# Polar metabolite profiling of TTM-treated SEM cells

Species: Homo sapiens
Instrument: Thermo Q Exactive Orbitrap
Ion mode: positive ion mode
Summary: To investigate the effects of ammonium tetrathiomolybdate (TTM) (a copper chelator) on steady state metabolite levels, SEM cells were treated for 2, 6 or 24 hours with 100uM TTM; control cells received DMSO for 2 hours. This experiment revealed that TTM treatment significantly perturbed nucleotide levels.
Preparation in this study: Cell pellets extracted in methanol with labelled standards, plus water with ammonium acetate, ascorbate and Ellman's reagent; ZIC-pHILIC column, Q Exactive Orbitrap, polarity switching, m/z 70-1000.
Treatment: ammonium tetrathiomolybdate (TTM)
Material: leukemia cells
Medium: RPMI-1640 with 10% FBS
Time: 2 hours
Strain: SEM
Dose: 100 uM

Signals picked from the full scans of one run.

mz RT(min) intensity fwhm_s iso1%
168.954 18.65 2.4e5 10 -
128.972 18.65 2.1e5 26 -
316.907 18.65 2.0e5 23 -
104.993 18.65 1.6e5 33 -
466.858 18.65 1.4e5 9 -
112.087 18.65 1.3e5 72 -
100.076 18.65 1.2e5 48 -
477.848 18.67 2.2e5 21 -
616.816 18.67 1.8e5 21 -
175.119 18.67 1.5e5 20 -
413.267 18.69 2.1e5 25 -
331.003 18.69 1.2e5 81 -
918.273 18.69 1.2e5 7 -
315.179 18.69 1.1e5 8 -
123.081 18.69 9.6e4 17 -
87.092 18.69 8.7e4 79 -
700.799 18.71 8.9e4 7 -
118.123 18.73 1.4e5 82 -
101.071 18.73 1.2e5 34 -
89.108 18.75 3.4e5 161 -
128.963 18.75 3.3e5 33 -
140.972 18.76 3.9e5 47 -
141.139 18.76 1.6e5 77 -
317.194 18.76 1.4e5 30 -
313.144 18.76 1.1e5 78 -
84.911 18.76 8.5e4 14 -
235.081 18.78 8.6e4 7 -
116.107 18.78 8.5e4 75 -
149.060 18.80 1.3e5 79 -
120.066 18.82 1.0e5 78 -
820.734 18.84 1.2e5 12 -
150.128 18.84 1.1e5 76 -
164.007 18.84 1.1e5 27 -
214.228 18.84 1.0e5 74 -
684.799 18.84 9.7e4 8 -
768.782 18.84 8.9e4 10 -
692.787 18.88 2.2e5 12 -
144.922 18.88 1.7e5 10 -
228.233 18.88 8.2e4 60 -
502.814 18.90 6.5e5 14 -
568.786 18.90 5.4e5 14 -
524.822 18.90 3.4e5 15 -
480.858 18.90 2.8e5 18 -
608.779 18.90 2.5e5 12 -
674.750 18.90 2.4e5 13 -
586.823 18.90 2.4e5 13 -
630.787 18.90 2.3e5 13 -
564.841 18.90 1.9e5 13 -
652.769 18.90 1.9e5 15 -
714.769 18.90 1.9e5 10 -
736.752 18.90 1.7e5 14 -
648.823 18.90 1.7e5 13 -
838.770 18.90 1.6e5 7 -
776.769 18.90 1.5e5 7 -
754.787 18.90 1.5e5 13 -
123.056 18.90 1.4e5 75 -
396.875 18.90 1.3e5 27 -
291.888 18.90 1.3e5 21 -
357.860 18.90 1.1e5 22 -
842.715 18.90 1.0e5 9 -
780.718 18.90 8.5e4 18 -
746.800 18.90 8.5e4 7 -
608.805 18.92 2.4e5 15 -
546.805 18.92 2.4e5 14 -
670.805 18.92 2.2e5 10 -
732.806 18.92 1.1e5 13 -
358.854 18.94 2.0e5 20 -
464.820 18.94 9.8e4 14 -
418.858 18.96 6.5e5 15 -
312.893 18.96 2.5e5 23 -
502.840 18.96 2.4e5 15 -
690.724 18.96 1.8e5 13 -
436.842 18.96 1.7e5 14 -
542.859 18.96 1.7e5 19 -
156.139 18.96 1.4e5 79 -
798.752 18.96 1.2e5 12 -
280.137 18.96 1.0e5 76 -
814.725 18.96 9.2e4 11 -
752.726 18.96 9.0e4 32 -
748.778 18.96 8.5e4 20 -
334.875 18.98 8.4e5 21 -
224.913 18.98 8.2e5 21 -
440.840 18.98 4.3e5 15 -
584.760 18.98 4.0e5 19 -
292.883 18.98 3.5e5 20 -
268.903 18.98 3.1e5 21 -
330.877 18.98 2.9e5 16 -
624.778 18.98 2.3e5 11 -
646.761 18.98 2.2e5 12 -
562.778 18.98 1.9e5 34 -
624.752 18.98 1.8e5 11 -
668.743 18.98 1.7e5 13 -
602.797 18.98 1.6e5 18 -
730.744 18.98 1.6e5 12 -
708.761 18.98 1.6e5 14 -
686.779 18.98 1.5e5 19 -
684.717 18.98 1.4e5 39 -
228.910 18.98 1.3e5 19 -
480.794 18.98 1.2e5 26 -
770.761 18.98 1.1e5 14 -
